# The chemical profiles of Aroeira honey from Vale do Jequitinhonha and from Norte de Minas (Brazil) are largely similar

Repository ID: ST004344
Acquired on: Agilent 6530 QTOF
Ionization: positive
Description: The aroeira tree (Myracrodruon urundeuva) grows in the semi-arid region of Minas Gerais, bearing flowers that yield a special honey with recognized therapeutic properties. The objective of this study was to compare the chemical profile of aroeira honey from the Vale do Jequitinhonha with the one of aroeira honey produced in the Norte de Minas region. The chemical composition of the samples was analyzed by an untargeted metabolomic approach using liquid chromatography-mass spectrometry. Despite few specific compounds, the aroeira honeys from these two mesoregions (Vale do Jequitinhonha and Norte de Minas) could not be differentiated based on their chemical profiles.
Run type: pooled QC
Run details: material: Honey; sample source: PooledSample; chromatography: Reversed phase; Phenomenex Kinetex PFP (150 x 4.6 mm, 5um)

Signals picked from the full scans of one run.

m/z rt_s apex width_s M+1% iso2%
244.942 138 1.4e3 9 - -
121.029 138 1.3e3 7 - -
272.121 138 1.3e3 4 - -
256.129 139 4.9e3 6 - -
138.964 139 2.5e3 6 - -
190.098 139 2.4e3 4 - -
158.084 139 1.6e3 8 - -
130.087 139 1.4e3 5 - -
254.114 139 1.3e3 4 - -
277.106 139 1.1e3 3 - -
312.129 139 4.1e3 3 20 -
337.173 139 3.3e3 8 - -
118.919 139 2.4e3 6 - -
236.114 139 2.3e3 3 - -
170.083 139 1.9e3 9 - -
386.165 139 1.9e3 6 - -
120.954 139 1.7e3 6 - -
391.285 139 1.7e3 8 - -
158.081 139 1.7e3 5 - -
133.927 139 1.5e3 5 - -
152.903 139 1.4e3 5 - -
148.097 139 1.1e3 5 - -
116.976 140 4.2e3 7 - -
136.931 140 3.8e3 5 - -
146.081 140 3.0e3 6 - -
166.959 140 1.7e3 4 - -
152.070 140 1.6e3 7 - -
124.086 140 1.5e3 5 - -
140.958 140 1.4e3 6 - -
242.944 140 4.3e3 10 - -
131.929 140 2.6e3 5 - -
100.932 140 1.5e3 8 - -
923.015 140 1.4e3 9 - -
121.051 141 4.2e3 7 - -
125.035 141 1.7e3 8 - -
213.090 141 1.3e3 3 - -
122.060 141 1.2e3 8 - -
128.951 141 2.4e3 8 - -
273.109 141 1.9e3 4 - -
104.009 141 1.2e3 6 - -
445.086 142 4.8e3 3 - -
415.054 142 3.8e3 2 - -
280.997 142 3.8e3 3 - -
251.036 142 3.1e3 3 - -
249.045 142 2.9e3 3 - -
118.086 142 2.3e3 7 - -
301.014 142 2.3e3 4 - -
368.154 142 1.8e3 7 - -
275.993 142 1.6e3 5 - -
381.145 142 1.6e3 5 - -
399.084 142 1.4e3 3 - -
481.186 142 1.4e3 10 - -
247.130 142 4.3e3 4 - -
290.076 142 3.0e3 3 - -
150.113 142 2.9e3 3 - -
229.119 142 2.8e3 4 - -
316.994 142 2.7e3 4 - -
413.266 142 2.7e3 8 - -
132.103 142 2.6e3 3 - -
404.096 142 1.9e3 5 - -
405.100 142 1.9e3 3 - -
351.212 142 1.3e3 3 - -
244.118 143 4.7e3 3 - -
338.145 143 3.9e3 6 27 -
169.008 143 2.6e3 5 - -
453.030 143 2.4e3 3 - -
497.057 143 2.4e3 3 - -
156.073 143 2.3e3 3 - -
314.135 143 2.1e3 5 - -
111.055 143 2.1e3 8 - -
202.070 143 2.0e3 5 - -
199.037 143 1.8e3 4 - -
150.026 143 1.8e3 7 - -
330.121 143 1.7e3 7 - -
231.097 143 1.7e3 3 - -
350.142 143 1.4e3 4 - -
332.966 143 1.3e3 4 - -
453.173 143 1.2e3 5 - -
130.993 143 1.2e3 5 - -
451.032 143 5.0e3 4 - -
220.117 143 5.0e3 3 - -
325.072 143 4.9e3 3 - -
428.178 143 4.6e3 5 31 -
348.129 143 4.2e3 5 29 -
241.081 143 3.7e3 3 - -
126.948 143 3.1e3 4 - -
414.161 143 3.0e3 5 29 -
124.992 143 2.8e3 9 - -
412.182 143 2.8e3 4 - -
508.165 143 2.7e3 3 - -
174.076 143 2.6e3 4 - -
218.103 143 2.6e3 7 - -
190.105 143 2.5e3 3 - -
252.141 143 2.3e3 4 - -
488.198 143 2.2e3 5 - -
205.029 143 2.2e3 3 - -
192.055 143 2.2e3 3 - -
440.176 143 2.1e3 5 - -
458.188 143 2.0e3 5 - -
405.051 143 1.9e3 4 - -
